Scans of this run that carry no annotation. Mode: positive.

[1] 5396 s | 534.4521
526.041;192
517.476;973
516.464;999
490.907;125
476.516;131
475.817;216
474.780;136
474.009;305
458.420;145
450.354;122
449.225;247
448.066;146
439.348;130
293.303;158

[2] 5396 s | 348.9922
331.112;329
329.728;339
288.982;999
247.719;335
217.200;307
181.912;323
179.026;464
123.078;347
117.119;328

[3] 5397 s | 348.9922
340.255;213
332.331;170
331.304;999
313.298;139
303.363;198
291.241;178
289.139;150
264.075;170
247.194;185
217.103;164
210.113;171
195.148;269
154.975;173
145.095;134

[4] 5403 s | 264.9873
264.987;684
247.972;27
224.979;292
223.978;677
222.977;999
221.993;81

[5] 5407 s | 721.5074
705.020;357
703.820;755
676.003;417
663.624;651
661.527;719
659.784;468
653.283;470
637.269;381
636.367;613
597.614;999
534.566;434
397.260;314
185.112;394
184.028;600

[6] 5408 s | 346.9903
330.363;145
329.278;999
328.277;124
319.351;128
311.321;147
303.208;206
301.359;144
289.086;387
287.086;268
272.268;233
266.045;281
263.239;120
233.168;146
187.030;127

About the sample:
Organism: Homo sapiens
Acquired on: LTQ Orbitrap Velos
Sample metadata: treatment: icMERS-CoV infection; time: 0 h; material: primary lung fibroblasts; method: lipidomics LC-MS/MS, positive mode, HSS T3, LTQ Orbitrap Velos
Study: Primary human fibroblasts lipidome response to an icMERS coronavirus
